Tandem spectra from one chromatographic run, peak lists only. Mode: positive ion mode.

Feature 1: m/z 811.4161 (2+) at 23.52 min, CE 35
1222.6169 (4)
1221.5781 (7)
1166.5593 (3)
1165.5770 (10)
1164.5596 (16)
1066.5491 (4)
1065.4595 (7)
994.4555 (4)
802.0005 (4)
794.1022 (6)
793.2607 (7)
788.9617 (4)
788.0739 (16)
737.5082 (20)
736.5550 (100)
728.5581 (2)
727.6034 (4)
722.6335 (13)
680.9699 (10)
680.0681 (50)
666.5786 (7)
665.8688 (8)

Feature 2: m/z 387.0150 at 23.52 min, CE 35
373.6778 (2)
372.8243 (3)
371.9566 (100)
371.1274 (38)
370.3870 (5)
368.8292 (53)
368.0070 (16)
356.8337 (3)
355.9374 (44)
355.0800 (14)
353.9937 (75)
352.9578 (21)
351.0682 (68)
350.0155 (13)
339.9609 (12)
338.9993 (12)
338.1583 (3)

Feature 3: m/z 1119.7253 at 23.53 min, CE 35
1104.0566 (30)
1006.0522 (43)
960.7601 (71)
697.0154 (100)

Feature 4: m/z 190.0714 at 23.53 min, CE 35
180.8024 (25)
175.8845 (4)
175.0254 (66)
171.9076 (8)
169.0719 (100)
165.0536 (6)
160.8217 (2)
154.9671 (2)
148.9763 (81)
148.1352 (11)
147.1106 (3)
146.0468 (7)
144.8571 (56)
130.0778 (4)
122.0755 (2)
120.0715 (3)
115.9504 (3)

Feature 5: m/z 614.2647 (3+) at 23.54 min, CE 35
558.3696 (100)
448.1790 (6)

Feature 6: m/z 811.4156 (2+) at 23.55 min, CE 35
1222.4727 (9)
1221.5627 (10)
1166.4624 (5)
1165.5750 (16)
1164.5817 (25)
1066.5195 (8)
1065.5065 (11)
801.8140 (7)
794.0942 (7)
793.1391 (10)
788.9361 (8)
788.1409 (33)
737.1061 (95)
736.3398 (100)
728.4487 (7)
727.6686 (6)
723.0809 (17)
722.3840 (12)
681.0188 (10)
680.0806 (86)
666.4619 (15)
665.8337 (10)

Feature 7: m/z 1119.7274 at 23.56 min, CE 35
1104.4214 (43)
999.8275 (30)
877.0929 (100)
775.5437 (28)

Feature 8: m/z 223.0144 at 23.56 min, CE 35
208.9528 (7)
207.0083 (100)
152.1226 (2)

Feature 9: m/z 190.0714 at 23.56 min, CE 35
181.0494 (6)
178.9683 (5)
177.9969 (28)
176.0123 (5)
175.0642 (100)
172.1136 (16)
170.0511 (7)
169.0225 (62)
165.1658 (12)
164.0274 (8)
163.1240 (11)
161.9003 (12)
160.8652 (3)
157.8457 (3)
148.9909 (9)
146.0712 (10)
145.0169 (9)
142.1641 (5)
132.1606 (6)

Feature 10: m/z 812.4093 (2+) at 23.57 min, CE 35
1223.6431 (7)
1222.5504 (5)
1167.5996 (4)
1166.6118 (15)
1165.6974 (13)
1164.5896 (8)
1067.5159 (5)
1066.5245 (6)
802.7584 (13)
794.3205 (11)
789.0098 (32)
738.5255 (7)
737.5781 (100)
736.9145 (61)
728.9871 (4)
724.1460 (5)
723.2874 (14)
682.1429 (4)
681.0261 (54)
680.2338 (22)
666.9131 (15)
666.1068 (4)

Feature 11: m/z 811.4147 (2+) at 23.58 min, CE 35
1222.6390 (6)
1221.5509 (9)
1165.6107 (16)
1164.4653 (24)
1066.4851 (6)
1065.4763 (12)
994.3990 (6)
801.7618 (9)
793.6996 (12)
789.0722 (7)
788.1305 (28)
737.9821 (5)
737.0338 (100)
736.3325 (71)
728.6534 (5)
727.6620 (8)
723.0926 (12)
722.3874 (10)
680.9235 (12)
680.0827 (67)
667.0436 (5)
666.0635 (16)

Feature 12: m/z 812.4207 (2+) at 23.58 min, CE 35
1223.6477 (7)
1222.0580 (4)
1167.5210 (6)
1166.5352 (18)
1165.4657 (14)
1164.4922 (5)
1067.4563 (7)
1066.4556 (6)
802.6666 (9)
794.1804 (14)
789.5103 (12)
788.8847 (22)
738.0035 (43)
737.3563 (100)
736.6984 (33)
728.7426 (6)
723.5715 (15)
722.7582 (6)
682.0198 (5)
681.0836 (47)
680.3432 (38)
666.7256 (12)

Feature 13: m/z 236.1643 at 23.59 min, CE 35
221.1102 (3)
166.0724 (100)
151.1325 (10)
87.1131 (37)
86.1004 (66)

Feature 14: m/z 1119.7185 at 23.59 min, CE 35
979.5305 (28)
975.7850 (7)
838.0446 (100)
665.4885 (13)
521.1108 (45)

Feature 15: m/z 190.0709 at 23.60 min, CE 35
178.9818 (4)
174.9866 (55)
171.9918 (9)
169.8687 (3)
168.9996 (100)
164.0009 (3)
163.1941 (8)
161.8864 (5)
149.0792 (44)
145.0488 (17)
144.0971 (4)

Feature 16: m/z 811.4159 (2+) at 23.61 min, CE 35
1222.6057 (4)
1221.6210 (8)
1166.5698 (2)
1165.5457 (10)
1164.5138 (18)
1066.4995 (3)
1065.4696 (6)
994.4297 (4)
801.6217 (5)
794.1231 (3)
793.2393 (7)
788.9501 (5)
788.1144 (16)
737.5566 (15)
736.6171 (100)
723.6572 (3)
722.6520 (10)
680.5581 (34)
679.8314 (23)
666.0696 (12)
456.2365 (2)
308.2059 (2)

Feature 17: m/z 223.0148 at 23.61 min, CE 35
209.0744 (8)
207.0745 (100)
152.0441 (2)

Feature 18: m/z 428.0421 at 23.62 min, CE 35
412.9580 (51)
412.0815 (100)
411.1221 (14)
409.9977 (9)
409.3242 (7)
400.0032 (3)
399.0113 (3)
396.9487 (8)
384.1296 (4)
381.8036 (7)
368.9432 (7)
367.8566 (3)
342.9417 (2)
326.1410 (3)
323.9605 (3)
315.0463 (5)
308.0201 (2)
279.1174 (2)
278.2855 (6)
269.0524 (3)
185.1386 (8)
129.0797 (2)

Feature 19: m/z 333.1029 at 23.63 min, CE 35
329.8735 (16)
325.8829 (51)
324.9357 (13)
324.3082 (40)
323.1671 (12)
321.9476 (17)
317.9348 (100)
317.0017 (37)
315.1832 (38)
312.1071 (11)
308.0175 (76)
307.0977 (10)
305.9255 (47)
304.9934 (41)
303.8853 (44)
297.2377 (10)
287.0305 (95)
277.0982 (21)
274.9892 (9)
270.1541 (11)
249.8519 (20)
223.0595 (17)

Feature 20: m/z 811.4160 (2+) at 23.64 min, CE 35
1222.5552 (7)
1221.6146 (11)
1166.6785 (6)
1165.5415 (12)
1164.5264 (28)
1066.5505 (9)
1065.5394 (11)
994.4968 (5)
801.8013 (10)
793.5758 (9)
792.7639 (4)
788.9691 (14)
788.0868 (35)
737.9731 (9)
737.0346 (100)
736.3238 (87)
727.8052 (7)
722.6494 (22)
681.0678 (9)
680.1157 (80)
666.4962 (16)
665.8364 (12)

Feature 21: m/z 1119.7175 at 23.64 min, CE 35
1018.7258 (63)
990.3406 (37)
973.7106 (89)
822.4316 (89)
739.1774 (100)

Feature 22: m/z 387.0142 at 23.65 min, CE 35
373.6870 (4)
371.9522 (100)
371.1176 (41)
370.2668 (6)
368.8350 (62)
367.9497 (21)
356.7659 (4)
355.9883 (48)
355.0878 (14)
354.0269 (86)
352.9505 (19)
350.9488 (79)
349.9996 (15)
339.9257 (15)
338.9856 (15)
338.0968 (4)

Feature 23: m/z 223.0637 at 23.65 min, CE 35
209.1229 (8)
207.0363 (100)

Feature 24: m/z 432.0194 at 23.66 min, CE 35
416.0042 (43)
415.0132 (100)
414.2119 (26)
413.0553 (48)
400.0290 (26)
399.0685 (63)
396.3041 (2)
387.4400 (3)
386.3358 (2)
385.1630 (3)
343.1155 (4)

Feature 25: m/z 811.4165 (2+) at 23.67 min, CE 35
1222.6279 (6)
1221.5780 (5)
1166.5269 (4)
1165.5460 (10)
1164.5481 (15)
1066.4915 (4)
1065.5002 (7)
994.4531 (3)
801.8046 (6)
793.6778 (6)
788.5803 (10)
787.9006 (9)
737.5635 (15)
736.6158 (100)
727.7028 (3)
723.4949 (3)
722.7068 (14)
681.0369 (9)
680.0575 (47)
666.8716 (3)
666.0090 (11)
456.1953 (3)

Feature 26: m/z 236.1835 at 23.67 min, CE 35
221.1339 (4)
166.1044 (100)
151.1492 (9)
87.1144 (30)
86.1152 (54)

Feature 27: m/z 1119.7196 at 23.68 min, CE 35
1111.7572 (24)
1059.0508 (100)
1005.3694 (33)
988.3016 (27)

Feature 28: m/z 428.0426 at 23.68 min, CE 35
418.6936 (5)
415.1098 (2)
413.7937 (2)
413.0509 (48)
411.9384 (100)
410.0464 (18)
409.2640 (7)
406.6959 (3)
404.2850 (5)
399.9671 (3)
397.1355 (3)
396.1367 (3)
386.9506 (9)
381.4544 (4)
312.0379 (4)
287.0924 (2)
279.0973 (5)
278.1393 (7)
268.7579 (2)
185.0936 (8)

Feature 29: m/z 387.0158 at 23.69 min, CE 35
373.6983 (4)
371.9490 (100)
370.9849 (64)
370.0674 (8)
368.8585 (44)
367.9745 (40)
367.1932 (6)
357.8890 (2)
356.8876 (3)
355.9472 (44)
355.0026 (26)
354.0559 (76)
353.0193 (46)
350.9948 (68)
350.0026 (38)
339.9746 (13)
339.0180 (20)
337.9599 (7)

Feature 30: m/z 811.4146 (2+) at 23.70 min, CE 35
1222.6055 (4)
1221.5278 (8)
1166.7244 (3)
1165.5029 (11)
1164.5975 (17)
1066.5521 (5)
1065.4764 (7)
994.4524 (4)
801.6733 (6)
793.5826 (8)
789.0514 (5)
788.1104 (17)
737.5080 (16)
736.6340 (100)
728.5543 (2)
727.7438 (6)
723.5604 (3)
722.5983 (11)
681.0461 (8)
680.0867 (51)
666.6191 (4)
665.8631 (9)

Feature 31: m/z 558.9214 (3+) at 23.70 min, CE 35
707.5824 (4)
706.7930 (5)
693.0311 (3)
583.3729 (4)
547.5754 (10)
546.6699 (19)
543.8926 (10)
538.1580 (3)
537.2305 (3)
528.7798 (3)
509.4086 (9)
503.6152 (14)
502.8977 (4)
497.9363 (4)
496.9586 (3)
472.6885 (3)
471.7081 (100)
466.5259 (3)
465.7300 (12)
462.4683 (78)
461.8347 (5)
456.4872 (13)

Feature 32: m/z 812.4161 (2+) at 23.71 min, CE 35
1223.6693 (7)
1167.6025 (8)
1166.5277 (11)
1165.6248 (11)
1164.5673 (6)
1067.5439 (6)
1066.6027 (6)
803.1133 (7)
802.3643 (5)
794.2962 (12)
789.4776 (15)
788.8401 (14)
738.4229 (9)
737.5740 (100)
736.7850 (35)
728.6907 (5)
723.4321 (8)
722.7795 (6)
681.0858 (42)
680.2521 (17)
666.9932 (12)
666.1718 (5)

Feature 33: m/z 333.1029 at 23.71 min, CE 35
329.9396 (14)
325.8816 (17)
324.9598 (6)
323.9519 (25)
322.9846 (16)
319.3277 (6)
317.9673 (100)
316.8404 (24)
315.2409 (47)
314.3436 (29)
307.9148 (47)
306.9033 (18)
305.9764 (38)
304.9054 (10)
303.9980 (29)
292.8499 (5)
292.0965 (22)
287.1638 (92)
283.1187 (6)
274.9872 (9)
223.0885 (18)
218.9044 (9)

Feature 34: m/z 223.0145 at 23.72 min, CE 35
209.0654 (8)
207.0459 (100)
152.1487 (2)

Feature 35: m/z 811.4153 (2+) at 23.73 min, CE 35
1222.5635 (4)
1221.5796 (5)
1166.6599 (4)
1165.6208 (11)
1164.5334 (16)
1066.5656 (3)
1065.5647 (9)
994.4831 (4)
801.7754 (5)
793.5989 (8)
792.7755 (3)
788.9722 (5)
788.1328 (17)
737.4914 (19)
736.5955 (100)
727.7253 (4)
722.6662 (13)
681.0516 (9)
680.1119 (57)
666.8915 (3)
666.0000 (10)
308.2704 (3)

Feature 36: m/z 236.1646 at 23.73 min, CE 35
221.2472 (4)
166.0596 (100)
151.1226 (10)
86.0993 (60)

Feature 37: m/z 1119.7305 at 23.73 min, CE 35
1039.2716 (50)
973.8347 (45)
884.3116 (42)
485.1243 (100)

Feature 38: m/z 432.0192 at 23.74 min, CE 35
422.8310 (6)
416.9399 (3)
416.0188 (43)
415.0656 (100)
414.0740 (19)
413.1007 (42)
403.7460 (2)
400.1219 (36)
399.0728 (54)
385.0939 (3)

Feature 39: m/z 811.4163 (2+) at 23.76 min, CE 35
1222.5864 (3)
1221.7051 (8)
1166.5977 (3)
1165.4653 (10)
1164.4928 (14)
1066.4357 (5)
1065.4803 (7)
994.4590 (4)
801.6744 (7)
793.9548 (5)
793.1520 (7)
788.5358 (12)
787.8339 (11)
737.5547 (15)
736.6271 (100)
727.9696 (3)
723.4953 (3)
722.6002 (12)
680.5375 (30)
679.8040 (24)
665.9824 (13)
308.2380 (3)

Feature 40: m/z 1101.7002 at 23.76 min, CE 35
1084.4443 (37)
1074.5793 (6)
1044.5582 (28)
1043.9059 (7)
989.6182 (5)
971.4460 (5)
893.4539 (5)
892.4209 (6)
875.5291 (4)
835.4661 (4)
666.2826 (100)
665.2537 (73)
648.3038 (29)
647.4094 (18)
608.4208 (4)
607.2904 (10)
505.1754 (4)
504.2701 (6)
487.1680 (3)
486.4170 (8)
485.3868 (16)
339.1688 (8)

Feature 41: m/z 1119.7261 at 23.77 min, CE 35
1107.4347 (37)
867.6506 (100)
819.6881 (26)
486.3851 (14)

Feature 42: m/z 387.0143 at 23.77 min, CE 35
373.7607 (2)
373.0824 (3)
371.9334 (100)
371.0001 (40)
370.0675 (4)
368.8037 (45)
367.7788 (23)
356.7531 (3)
355.9239 (37)
355.0481 (20)
354.0041 (69)
352.9843 (28)
351.0347 (65)
350.0550 (22)
339.9690 (14)
339.0110 (14)
338.0505 (4)

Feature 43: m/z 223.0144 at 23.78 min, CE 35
209.0495 (8)
207.0105 (100)
152.1367 (2)

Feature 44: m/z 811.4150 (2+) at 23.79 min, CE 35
1222.5586 (5)
1221.5750 (5)
1166.5856 (4)
1165.5405 (9)
1164.5450 (16)
1066.5171 (4)
1065.4744 (7)
994.4502 (3)
802.1198 (5)
793.8329 (4)
793.1838 (7)
788.5302 (14)
787.7884 (9)
737.5168 (16)
736.5831 (100)
727.8264 (3)
722.9849 (11)
722.3588 (5)
681.0424 (8)
680.0811 (50)
666.5938 (5)
665.7891 (7)

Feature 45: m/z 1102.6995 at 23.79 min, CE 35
1084.6680 (43)
1083.6570 (9)
1044.4341 (27)
989.4941 (8)
971.6082 (9)
893.3977 (11)
892.5234 (13)
876.1584 (3)
860.5198 (5)
835.3378 (5)
666.3474 (100)
665.2092 (71)
648.3273 (26)
647.3045 (28)
608.2704 (10)
607.2684 (7)
514.2953 (4)
504.1399 (5)
487.2837 (6)
486.2159 (19)
485.2376 (19)
339.2380 (7)

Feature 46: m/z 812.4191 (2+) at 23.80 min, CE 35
1223.6155 (7)
1222.6780 (3)
1167.5667 (6)
1166.5709 (12)
1165.6201 (9)
1164.5337 (4)
1067.5057 (4)
1066.5662 (6)
996.6142 (3)
802.7788 (10)
794.6147 (7)
793.9964 (5)
789.0263 (19)
738.0357 (33)
737.1830 (100)
728.6130 (5)
723.5521 (13)
681.0532 (42)
680.2552 (18)
672.1266 (2)
667.3260 (3)
666.5641 (12)

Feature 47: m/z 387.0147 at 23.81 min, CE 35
373.6811 (3)
372.8131 (3)
371.9499 (100)
371.0508 (40)
370.1635 (4)
368.8742 (54)
368.0880 (22)
366.9880 (2)
357.8432 (3)
356.7899 (4)
355.9261 (41)
355.0883 (17)
353.9741 (82)
352.9287 (20)
350.9975 (71)
350.0298 (17)
340.0057 (11)
339.0593 (14)
338.0612 (2)

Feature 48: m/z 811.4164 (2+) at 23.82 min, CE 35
1222.5156 (9)
1221.4883 (10)
1165.6346 (17)
1164.5552 (21)
1066.5011 (6)
1065.4626 (11)
994.4539 (5)
801.6657 (9)
794.2018 (5)
793.3279 (15)
789.0619 (9)
788.1511 (28)
736.9850 (100)
736.3178 (85)
727.9853 (9)
723.4738 (7)
722.6617 (16)
681.0217 (16)
680.0952 (79)
666.5378 (11)
665.8141 (9)
308.1713 (5)

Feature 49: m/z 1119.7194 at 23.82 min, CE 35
1101.7612 (100)
1091.6772 (44)
1014.4423 (88)
573.6836 (70)

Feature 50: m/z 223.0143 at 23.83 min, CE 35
208.9618 (7)
207.0520 (100)
152.1709 (2)

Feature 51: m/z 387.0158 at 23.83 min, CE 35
373.7280 (3)
372.8893 (2)
371.9647 (100)
371.0772 (31)
370.0907 (3)
368.8375 (51)
368.0704 (18)
367.3139 (3)
357.8897 (2)
356.9830 (3)
355.9180 (43)
354.9273 (10)
353.9883 (78)
353.0566 (18)
351.0213 (63)
350.1957 (19)
340.0482 (15)
339.0130 (16)
338.0414 (2)

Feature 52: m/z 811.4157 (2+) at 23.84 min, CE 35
1222.4714 (4)
1221.6169 (7)
1166.5691 (3)
1165.5408 (8)
1164.5205 (15)
1066.5896 (3)
1065.5024 (7)
994.4871 (4)
801.6862 (7)
794.0672 (4)
793.0806 (6)
788.5386 (10)
787.9323 (10)
737.5464 (15)
736.6099 (100)
728.5053 (3)
727.7477 (4)
722.6062 (12)
681.0436 (12)
680.0958 (46)
666.1688 (12)
439.2197 (3)

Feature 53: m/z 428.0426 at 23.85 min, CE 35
419.1533 (7)
413.6646 (3)
412.9403 (60)
411.9863 (100)
411.2822 (15)
410.2298 (8)
398.2158 (4)
397.0664 (7)
396.0699 (5)
394.8152 (2)
386.8537 (4)
384.3708 (5)
382.1643 (5)
381.0216 (4)
369.0479 (4)
368.0833 (6)
367.1642 (3)
353.0009 (3)
314.9333 (3)
278.1642 (18)
268.9310 (6)
185.1468 (9)

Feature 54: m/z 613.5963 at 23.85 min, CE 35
594.9913 (3)
576.9451 (2)
558.8713 (3)
558.1220 (100)
452.3694 (2)
449.2564 (2)
448.2413 (24)
400.2181 (3)
399.2387 (4)
398.3482 (3)

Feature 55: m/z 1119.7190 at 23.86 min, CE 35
1062.1545 (13)
984.0201 (12)
973.9752 (8)
955.8831 (9)
375.3760 (100)

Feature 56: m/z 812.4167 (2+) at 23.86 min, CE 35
1223.6523 (8)
1222.5913 (3)
1167.5439 (5)
1166.5657 (14)
1165.4788 (9)
1164.5674 (4)
1067.4371 (4)
1066.6118 (5)
802.6901 (9)
794.5706 (11)
793.8533 (4)
789.1746 (22)
737.9854 (35)
737.1805 (100)
728.9796 (4)
728.2527 (3)
723.5877 (10)
722.9869 (5)
681.1501 (39)
680.3396 (31)
667.0766 (9)
666.2427 (7)

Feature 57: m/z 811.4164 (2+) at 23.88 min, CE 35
1222.6533 (4)
1221.5446 (8)
1165.5271 (11)
1164.5485 (16)
1066.4795 (4)
1065.4744 (5)
994.4160 (3)
802.1920 (4)
794.0452 (4)
793.2533 (6)
788.6360 (11)
787.8708 (8)
737.4843 (18)
736.5895 (100)
728.5956 (4)
727.6254 (3)
723.1866 (9)
722.3689 (7)
681.0445 (8)
680.0755 (50)
666.4645 (9)
665.8120 (7)

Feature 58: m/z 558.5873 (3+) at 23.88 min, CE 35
763.5458 (2)
707.6891 (2)
706.6810 (5)
698.6546 (3)
692.8989 (3)
680.4108 (3)
583.3765 (4)
547.1674 (21)
546.5021 (10)
543.8048 (11)
537.5577 (3)
510.0839 (2)
509.3752 (6)
503.3808 (22)
498.0648 (5)
497.2021 (3)
471.8327 (100)
471.1179 (9)
466.4399 (3)
465.7175 (15)
462.4427 (93)
456.4514 (10)

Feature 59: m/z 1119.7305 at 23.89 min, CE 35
1110.4884 (100)
1074.8594 (20)
1065.8906 (89)
937.4237 (41)
638.8114 (39)
637.7344 (30)

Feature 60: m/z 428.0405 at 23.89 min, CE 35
418.8891 (4)
413.0270 (46)
411.9966 (100)
410.9995 (16)
408.4193 (3)
396.7538 (12)
395.7192 (3)
393.3488 (3)
386.2629 (4)
385.0948 (3)
384.0704 (3)
382.0311 (5)
381.2280 (4)
368.4049 (3)
315.0154 (4)
312.1952 (3)
293.2405 (3)
284.1374 (3)
279.1214 (7)
278.1927 (5)
268.9102 (7)
185.2395 (9)

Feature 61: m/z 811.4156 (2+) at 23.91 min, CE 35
1222.4978 (3)
1221.5411 (7)
1166.5944 (2)
1165.5938 (9)
1164.5558 (15)
1066.4531 (4)
1065.4448 (6)
995.5200 (2)
994.4583 (4)
801.6986 (7)
794.0464 (4)
793.2523 (6)
788.9006 (4)
788.0843 (17)
737.4738 (17)
736.6177 (100)
727.6328 (3)
723.0671 (10)
722.3519 (6)
681.0827 (8)
680.1266 (49)
666.0910 (11)

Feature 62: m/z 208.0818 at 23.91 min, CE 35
194.0847 (14)
193.0568 (8)
192.0408 (100)
191.2306 (11)
190.2222 (3)
167.0894 (3)
151.1039 (4)
149.0545 (3)
138.1153 (13)

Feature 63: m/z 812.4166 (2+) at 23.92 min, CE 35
1223.6317 (8)
1222.6602 (4)
1167.6122 (5)
1166.5603 (12)
1165.5410 (11)
1164.5090 (4)
1067.4907 (6)
1066.5459 (6)
802.9492 (7)
794.5964 (12)
793.9062 (4)
789.6294 (15)
788.8654 (16)
737.9986 (42)
737.2294 (100)
728.2324 (4)
723.6019 (12)
722.7490 (4)
681.4872 (14)
680.6486 (50)
667.2095 (12)
666.2555 (6)

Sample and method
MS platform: LTQ-FT (Thermo Fisher Scientific)
This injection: blank or medium control
Study: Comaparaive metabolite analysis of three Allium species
